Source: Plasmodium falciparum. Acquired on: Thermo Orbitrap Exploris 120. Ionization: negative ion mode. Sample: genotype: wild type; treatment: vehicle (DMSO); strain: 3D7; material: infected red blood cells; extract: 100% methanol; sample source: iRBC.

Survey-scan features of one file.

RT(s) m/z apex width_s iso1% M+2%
702 289.039 9.0e4 5 - -
702 311.296 8.6e4 77 - -
702 209.070 8.6e4 15 - -
702 541.143 8.3e4 11 - -
702 488.332 8.1e4 9 - -
702 246.968 6.7e4 7 - -
702 267.233 6.3e4 37 - -
703 102.056 5.3e5 15 - -
703 307.115 2.9e5 12 - -
703 113.036 2.2e5 11 - -
703 189.005 1.9e5 7 - -
703 143.071 1.3e5 47 - -
703 369.022 9.8e4 10 - -
703 185.155 7.2e4 19 - -
703 220.147 6.9e4 5 - -
703 286.066 6.6e4 8 - -
703 399.081 6.5e4 6 - -
704 189.052 3.5e5 13 - -
704 185.093 3.2e5 14 - -
704 295.228 2.3e5 63 - -
704 516.169 1.8e5 7 - -
704 229.090 1.6e5 14 - -
704 299.202 1.5e5 44 - -
704 535.290 1.1e5 27 - -
704 257.240 1.0e5 34 - -
704 309.024 7.5e4 5 - -
704 246.146 7.1e4 14 - -
704 257.819 5.4e5 4 - -
704 255.822 4.8e5 4 - -
704 587.231 4.7e5 6 37 35
704 241.217 2.3e5 78 - -
704 259.816 1.9e5 4 - -
704 203.799 1.7e5 3 - -
704 114.056 1.0e5 32 - -
704 481.155 9.6e4 7 - -
704 283.192 6.7e4 25 - -
705 418.132 1.0e5 6 - -
705 197.970 8.5e4 7 - -
705 285.082 8.3e4 8 - -
705 153.028 8.0e4 6 - -
705 383.118 8.0e4 6 - -
705 127.051 6.9e4 16 - -
705 93.020 6.7e4 6 - -
706 166.054 5.9e5 29 - -
706 290.099 1.9e5 14 - -
706 334.126 1.5e5 14 - -
706 211.034 1.4e5 13 - -
706 907.588 1.3e5 15 69 -
706 96.009 1.1e5 57 - -
706 167.035 6.8e4 17 - -
707 392.084 2.5e5 9 17 -
707 288.075 9.0e4 13 - -
707 204.071 7.8e4 11 - -
707 154.014 7.5e4 11 - -
707 488.059 6.7e4 6 - -
708 171.041 6.3e5 13 - -
708 121.041 2.8e5 146 - -
708 251.065 2.7e5 9 - -
708 116.928 2.5e5 6 - -
708 294.047 2.4e5 7 - -
708 569.265 2.2e5 6 46 -
708 124.007 1.1e5 13 - -
708 533.103 1.0e5 7 - -
708 414.066 8.5e4 9 - -
708 555.085 6.9e4 8 - -
708 291.058 6.5e4 9 - -
709 820.571 8.1e4 23 - -
709 583.382 7.9e4 9 - -
709 287.082 7.7e4 15 - -
709 313.079 6.6e4 40 - -
710 681.420 4.5e5 8 34 -
710 352.052 1.7e5 7 - -
710 493.072 7.2e4 7 - -
710 147.033 6.5e4 7 - -
710 93.020 6.4e4 8 - -
711 599.366 3.0e5 10 39 -
711 73.029 2.7e5 40 - -
711 409.087 2.3e5 15 - -
711 330.071 1.7e5 9 - -
711 757.552 1.6e5 17 - -
711 85.029 1.1e5 24 - -
711 340.998 7.1e4 9 - -
711 449.080 6.8e4 15 - -
711 316.029 6.4e4 8 - -
712 281.031 6.2e5 10 - -
712 444.032 3.3e5 9 - -
712 730.524 2.3e5 18 24 -
712 548.312 1.4e5 11 24 -
712 103.040 1.3e5 30 - -
712 351.099 1.2e5 13 - -
712 547.317 9.9e4 17 - -
712 617.356 8.4e4 19 - -
712 585.051 7.8e4 7 - -
712 415.147 7.3e4 11 - -
713 233.078 5.6e5 16 12 -
713 466.014 2.4e5 11 - -
713 260.089 2.1e5 16 - -
713 217.989 1.3e5 11 - -
713 169.098 8.8e4 26 - -
713 374.034 7.1e4 10 - -
714 607.033 1.0e5 8 - -
714 263.942 9.0e4 11 - -
714 392.013 8.0e4 9 - -
714 147.034 6.9e4 10 - -
715 229.012 5.3e5 16 - -
715 76.970 2.3e5 33 - -
715 322.045 2.3e5 13 - -
715 161.994 2.3e5 13 - -
715 474.184 1.1e5 12 - -
715 487.996 1.1e5 8 - -
715 629.015 8.5e4 7 - -
715 295.966 7.7e4 6 - -
715 729.521 4.7e5 19 - -
715 576.344 4.0e5 12 31 -
715 592.348 3.5e5 9 28 -
715 178.815 1.7e5 18 - -
715 818.516 1.7e5 12 50 -
715 802.513 1.5e5 12 41 -
715 282.157 1.4e5 16 - -
715 315.108 1.2e5 6 - -
715 324.995 1.2e5 10 - -
715 176.817 1.2e5 26 - -
715 281.953 1.0e5 14 - -
715 337.089 6.8e4 7 - -
715 473.189 6.7e4 11 - -
716 743.537 3.6e5 17 44 10
716 540.206 1.7e5 12 26 -
716 386.969 9.9e4 7 - -
716 180.004 9.0e4 14 - -
716 480.059 8.1e4 7 - -
716 458.077 6.9e4 6 - -
716 509.978 6.8e4 8 - -
716 955.689 6.4e4 15 67 -
717 201.986 3.2e5 12 - -
717 267.958 2.8e5 9 - -
717 346.977 2.1e5 9 - -
717 166.984 1.9e5 45 - -
717 399.250 7.9e4 21 - -
718 740.493 5.4e5 12 43 -
718 226.164 2.8e5 18 - -
718 339.039 2.7e5 9 - -
718 307.951 1.8e5 7 - -
718 131.083 1.8e5 8 - -
718 158.025 1.3e5 11 - -
718 95.980 1.2e5 31 - -
718 308.061 1.1e5 19 - -
718 502.040 9.2e4 6 - -
718 283.256 6.6e4 9 - -
718 373.922 6.4e4 5 - -
719 74.025 5.9e5 12 - -
719 174.088 5.4e5 8 7 -
719 172.958 1.7e5 9 - -
719 679.504 1.3e5 10 - -
719 415.124 1.2e5 13 - -
719 237.091 1.1e5 14 - -
719 196.070 1.0e5 7 - -
719 140.978 9.2e4 9 - -
719 162.960 8.3e4 6 - -
719 93.020 7.6e4 4 - -
719 392.043 7.6e4 7 - -
719 370.061 6.8e4 7 - -
719 236.063 6.4e4 5 - -
720 556.372 3.3e5 5 29 -
720 228.932 2.0e5 6 - -
720 122.968 1.5e5 8 - -
720 134.047 1.3e5 13 - -
720 188.939 1.0e5 6 - -
720 361.021 8.0e4 6 - -
720 408.108 6.6e4 15 - -
721 194.906 5.1e5 9 - -
721 500.236 1.9e5 12 22 -
721 297.047 1.3e5 67 - -
721 231.060 1.2e5 4 - -
721 303.934 1.2e5 4 - -
721 264.908 1.1e5 5 - -
721 93.001 7.9e4 56 - -
722 387.117 4.8e5 12 17 -
722 246.073 3.7e5 5 - -
722 103.004 3.1e5 23 - -
722 140.919 2.9e5 14 - -
722 259.971 2.0e5 5 - -
722 224.916 1.9e5 5 - -
722 305.087 1.9e5 11 - -
722 307.085 1.6e5 11 - -
722 379.929 1.4e5 4 - -
722 465.160 1.3e5 3 - -
722 467.158 1.2e5 3 - -
722 228.063 1.1e5 5 - -
723 191.020 4.3e5 5 - -
723 549.306 2.9e5 15 25 -
723 142.917 2.8e5 14 - -
723 260.892 2.3e5 5 - -
723 237.989 1.5e5 6 - -
723 272.065 1.2e5 4 - -
723 357.947 1.1e5 5 - -
723 300.885 9.8e4 5 - -
723 246.062 9.8e4 5 - -
723 380.851 9.5e4 5 - -
723 112.040 8.9e4 48 - -
723 499.888 8.9e4 4 - -
723 344.050 8.7e4 4 - -
723 477.907 7.8e4 5 - -
723 695.843 6.6e4 4 - -
724 326.989 1.7e5 6 - -
724 170.997 1.4e5 8 - -
724 598.787 1.3e5 4 - -
724 469.195 9.7e4 14 - -
724 176.896 9.5e4 5 - -
724 483.211 9.0e4 5 - -
724 575.884 8.7e4 7 - -
724 455.924 8.4e4 5 - -
725 356.999 4.3e5 9 - -
725 197.895 3.8e5 8 - -
725 194.900 1.4e5 10 - -
725 673.861 9.2e4 6 - -
725 198.893 7.2e4 6 - -
725 553.901 6.8e4 5 - -
725 403.192 2.6e5 12 - -
725 360.141 1.0e5 10 - -
726 389.177 5.6e5 13 18 -
726 169.849 2.4e5 21 - -
726 222.765 2.2e5 15 - -
726 224.763 1.6e5 14 - -
726 194.940 1.3e5 9 - -
726 514.333 1.1e5 15 - -
726 582.811 9.9e4 11 - -
726 171.848 9.1e4 20 - -
726 357.141 8.7e4 11 - -
726 199.145 8.3e4 48 - -
726 265.148 8.3e4 15 - -
726 371.157 8.1e4 9 - -
727 680.789 1.7e5 8 - -
727 789.756 1.4e5 9 - -
727 654.764 1.2e5 9 - -
727 751.759 9.4e4 10 - -
727 604.793 8.8e4 10 - -
727 958.703 8.5e4 8 - -
727 93.034 8.1e4 78 - -
727 876.743 7.6e4 5 - -
728 512.823 7.4e5 8 - -
728 414.846 5.9e5 8 - -
728 534.805 2.0e5 10 - -
728 167.851 1.7e5 19 - -
728 642.791 1.5e5 10 - -
728 729.777 1.2e5 7 - -
728 632.782 1.1e5 10 - -
728 827.753 1.0e5 6 - -
728 902.768 9.6e4 6 - -
728 543.988 6.5e4 9 - -
729 334.880 5.4e5 9 - -
729 366.045 4.6e5 12 - -
729 706.813 3.5e5 7 - -
729 610.800 2.9e5 7 - -
729 924.749 2.7e5 8 - -
729 178.884 2.6e5 8 - -
729 804.791 2.0e5 6 - -
729 586.854 1.9e5 7 - -
729 875.761 1.7e5 7 - -
729 308.057 1.5e5 11 - -
729 436.828 1.4e5 8 - -
729 755.802 1.3e5 6 - -
729 593.802 1.3e5 9 - -
729 864.769 1.2e5 6 - -
729 467.035 1.1e5 19 - -
729 414.886 9.3e4 10 - -
729 738.984 8.1e4 7 - -
729 718.786 7.4e4 5 - -
729 277.992 6.5e4 11 - -
730 608.836 5.6e5 8 - -
730 826.772 5.2e5 8 - -
730 488.877 5.0e5 7 - -
730 668.816 4.5e5 8 13 -
730 717.804 4.1e5 7 16 -
730 619.827 3.6e5 8 - -
730 946.731 3.6e5 10 - -
730 766.793 3.2e5 6 - -
730 815.781 2.3e5 5 - -
730 294.928 2.1e5 10 - -
730 775.474 1.6e5 12 48 -
730 691.779 1.5e5 8 - -
730 838.745 1.4e5 8 - -
730 662.989 1.4e5 9 - -
730 800.747 1.4e5 9 - -
730 898.724 1.4e5 8 - -
730 570.839 1.3e5 10 - -
730 1022.725 1.3e5 6 - -
730 909.715 1.2e5 6 - -
730 132.946 1.1e5 12 - -
730 356.861 1.1e5 9 - -
730 947.711 1.1e5 7 - -
730 887.733 9.5e4 6 - -
730 849.735 9.4e4 9 - -
730 973.737 9.2e4 6 - -
730 543.030 9.2e4 9 - -
730 657.825 9.1e4 8 - -
730 782.878 8.4e4 6 - -
730 853.779 7.8e4 5 - -
730 744.880 7.3e4 5 - -
730 850.718 6.9e4 6 - -
730 641.007 6.7e4 6 - -
730 743.913 6.4e4 7 - -
730 266.968 6.4e4 10 - -
731 254.913 6.2e5 9 - -
731 158.925 4.3e5 9 - -
731 886.752 2.0e5 7 - -
731 631.800 1.3e5 8 - -
731 778.765 1.2e5 7 - -
731 220.767 1.1e5 5 - -
731 752.740 9.5e4 7 - -
731 454.838 8.5e4 12 - -
731 1044.706 8.4e4 8 - -
731 920.705 8.1e4 10 - -
731 392.904 7.5e4 7 - -
732 679.807 6.1e5 9 13 -
732 174.947 5.8e5 14 - -
732 739.786 5.4e5 7 11 -
732 196.951 5.0e5 9 - -
732 788.775 3.7e5 9 12 -
732 581.830 3.5e5 10 - -
732 777.784 2.9e5 9 - -
732 236.903 2.7e5 10 - -
732 897.743 2.7e5 9 - -
732 837.763 2.5e5 8 - -
732 194.941 2.1e5 8 - -
732 935.739 1.9e5 7 - -
732 296.895 1.8e5 10 - -
732 260.125 1.6e5 10 - -
732 176.931 1.5e5 6 - -
732 740.768 1.4e5 9 - -
732 625.948 1.3e5 11 - -
732 702.770 1.3e5 11 - -
732 984.729 1.2e5 6 - -
732 194.942 1.2e5 6 - -
732 762.750 9.9e4 8 - -
732 969.694 9.6e4 7 - -
732 860.726 9.0e4 11 - -
732 242.115 8.0e4 10 - -
732 603.965 6.9e4 9 - -
733 848.754 7.3e5 7 - -
733 641.809 6.0e5 8 13 -
733 690.797 5.1e5 7 16 -
733 870.736 4.3e5 7 - -
733 968.713 4.2e5 5 - -
733 957.722 2.5e5 6 - -
733 908.733 2.2e5 6 - -
733 1006.710 1.8e5 5 - -
733 387.010 1.6e5 8 - -
733 811.738 1.3e5 7 - -
733 961.385 1.3e5 4 - -
733 995.719 1.1e5 7 - -
733 176.932 9.3e4 5 - -
733 565.012 8.8e4 13 - -
733 276.895 8.7e4 10 - -
733 93.021 8.0e4 12 - -
733 882.709 7.9e4 5 - -
733 316.910 7.5e4 13 - -
734 701.789 5.0e5 6 - -
734 289.033 5.0e5 12 10 -
734 592.821 4.6e5 8 - -
734 799.766 3.6e5 6 - -
734 810.757 3.2e5 6 - -
734 761.768 3.0e5 7 - -
734 859.745 2.9e5 6 - -
734 543.832 2.7e5 5 - -
734 180.952 2.6e5 13 - -
734 930.716 2.0e5 5 - -
734 1028.692 1.5e5 5 - -
734 1017.702 1.4e5 5 - -
734 527.971 1.3e5 17 - -
734 506.992 1.3e5 11 - -
734 653.782 1.1e5 11 - -
734 931.696 9.1e4 6 - -
735 772.759 6.4e5 7 - -
735 603.812 3.8e5 6 - -
735 712.780 3.5e5 6 - -
735 663.791 3.4e5 5 - -
735 990.695 3.1e5 5 - -
735 979.704 2.4e5 5 - -
735 723.771 2.3e5 5 - -
735 919.724 2.1e5 5 - -
735 168.991 2.0e5 6 - -
735 881.727 1.9e5 5 - -
735 832.739 1.9e5 6 - -
735 941.706 1.8e5 5 - -
735 318.877 1.6e5 12 - -
735 1001.686 1.3e5 4 - -
735 773.741 9.8e4 7 - -
736 794.741 3.9e5 6 - -
736 614.803 3.5e5 6 - -
736 892.718 3.2e5 5 - -
736 821.748 3.1e5 5 - -
736 565.814 2.8e5 5 - -
736 625.793 2.8e5 5 - -
736 346.125 2.8e5 11 16 -
736 914.700 2.5e5 5 - -
736 843.729 2.1e5 5 - -
736 783.750 2.0e5 5 - -
736 220.900 1.9e5 10 - -
736 734.762 1.9e5 5 - -
736 1012.677 1.9e5 5 - -
